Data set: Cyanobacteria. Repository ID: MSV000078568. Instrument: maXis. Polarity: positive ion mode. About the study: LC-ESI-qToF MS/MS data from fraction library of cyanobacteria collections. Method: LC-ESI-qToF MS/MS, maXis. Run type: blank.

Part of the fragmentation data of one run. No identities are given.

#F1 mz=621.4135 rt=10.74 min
strong:
621.4125
medium:
379.1883 619.3640 619.6177
weak:
226.9527 252.8814 268.9667 485.2676 602.2151 619.4124

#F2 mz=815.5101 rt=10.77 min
strong:
815.5128
medium:
226.9533 430.9289
weak:
213.8532 242.8986 242.9339 291.2532 422.8896 549.5350 608.8073

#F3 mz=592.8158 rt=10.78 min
strong:
184.8893 252.8740 320.8617 455.3181 525.2841 589.4349 590.5478
medium:
388.8400 456.8310 590.4249

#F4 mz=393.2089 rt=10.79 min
strong:
393.2072
weak:
158.9668 226.9409 265.9560 346.7865 390.3755 391.1553 391.2198

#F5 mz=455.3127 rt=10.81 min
strong:
455.3119
weak:
216.9348 232.9739 247.1980 255.0764 425.8415 452.4179 453.2091 453.2974 453.3878

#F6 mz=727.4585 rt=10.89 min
strong:
727.4576
weak:
320.8667 362.9283 544.0992 592.8159 605.9086 660.4580 663.4441 686.4211 725.4390

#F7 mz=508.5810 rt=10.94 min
strong:
508.5815
weak:
254.2951 270.2151 289.6826 437.2342 439.1563 463.2642 496.8047 505.3317 506.2851

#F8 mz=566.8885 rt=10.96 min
strong:
158.9637 362.9280
medium:
188.1035 226.9508 294.9362 430.9142 503.7719 506.5613 565.3261 565.3868

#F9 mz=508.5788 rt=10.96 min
strong:
508.5806
medium:
441.2996
weak:
143.1056 158.9645 226.9531 309.1833 372.1632 441.2279 459.2254 506.3527

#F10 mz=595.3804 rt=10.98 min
strong:
595.3826
medium:
362.9317 525.2918
weak:
226.9555 252.8758 265.2137 283.1184 325.0622 390.8643 526.2990

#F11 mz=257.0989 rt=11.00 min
strong:
257.0991
weak:
120.9855 164.1604 189.0957 189.1149 226.1353 230.8707 255.1205

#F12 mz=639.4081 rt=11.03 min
strong:
639.4069
weak:
186.0916 226.9548 265.9620 283.2595 301.2211 473.0871 569.3151 636.4341 637.4529

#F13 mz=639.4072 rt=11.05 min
strong:
639.4066
medium:
569.3088
weak:
155.0695 226.9483 322.1026 430.9123 441.3111 503.9680 570.3216 637.3633

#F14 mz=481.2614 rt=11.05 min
strong:
481.2624
medium:
441.2964
weak:
199.0904 242.2817 293.1754 411.2209 429.3933 442.3025 478.2875 479.3483

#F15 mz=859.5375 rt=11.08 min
strong:
859.5342
medium:
226.9478 430.9101 438.4998 441.2935
weak:
284.9057 388.8593 443.2940 651.8881 856.6682

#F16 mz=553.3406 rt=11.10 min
strong:
497.2794
medium:
498.2794 551.3531
weak:
235.0869 261.1033 295.1449 441.2168 499.2835 550.6213 551.6322

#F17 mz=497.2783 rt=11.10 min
strong:
494.5645 495.5680
medium:
226.9517 362.9265 455.3145 495.2986
weak:
158.9648 242.2830 270.3199 495.2705

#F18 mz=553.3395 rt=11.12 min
strong:
551.3542
medium:
497.2766 498.2798 499.2915 550.6235 551.8281
weak:
226.9487 254.2814 317.6604 550.5741

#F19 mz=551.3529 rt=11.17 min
strong:
551.3536
medium:
171.0654 481.2620
weak:
132.9935 218.9121 298.1065 482.2824 492.5548 534.5352 549.5844

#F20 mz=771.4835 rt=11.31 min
strong:
226.9509 771.4838
medium:
158.9621 430.9144 498.9070 566.8931 634.8704
weak:
228.9540 362.9250 507.2839

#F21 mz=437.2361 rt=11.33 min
strong:
437.2372
weak:
165.0130 184.8809 189.0134 196.1248 214.2562 320.8639 336.7167 434.2071 435.2138

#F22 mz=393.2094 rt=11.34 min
strong:
393.2091
weak:
85.9581 122.0925 158.9633 213.9842 226.9467 257.0764 271.1417 390.1872 391.1979

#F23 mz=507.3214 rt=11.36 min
strong:
507.3239
medium:
226.9516 433.7503 437.2386 441.2988 504.5022 505.3370
weak:
438.2363 469.3310 505.2200

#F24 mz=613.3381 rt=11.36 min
strong:
613.3390
weak:
158.9647 208.0087 379.9215 441.2902 577.3633 584.3569 609.3651 609.5293 610.1732

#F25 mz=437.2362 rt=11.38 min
strong:
437.2356
weak:
211.0943 213.2162 233.1106 283.3493 299.8960 320.8536 361.2478 402.2380 435.2260

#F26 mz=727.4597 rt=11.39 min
strong:
727.4610
weak:
226.9489 297.2377 320.8679 388.8517 524.8238 592.8016 685.4402 698.9817 724.6123

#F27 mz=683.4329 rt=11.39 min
strong:
683.4331
weak:
226.9542 255.2448 283.2622 294.9414 430.9134 537.9282 554.5383 613.3381 681.4617

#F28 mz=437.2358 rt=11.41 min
strong:
437.2357
weak:
129.9907 162.9944 175.0344 185.8907 226.9559 227.1959 367.0968 435.2163 435.2696

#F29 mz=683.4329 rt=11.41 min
strong:
683.4347
weak:
144.0379 226.9541 311.3004 325.1855 361.0247 515.9048 613.3394 680.4924 681.4274

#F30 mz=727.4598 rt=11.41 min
strong:
727.4588
weak:
130.0719 226.8510 226.9505 298.9112 353.4002 574.1829 660.4612 685.4373 725.4985
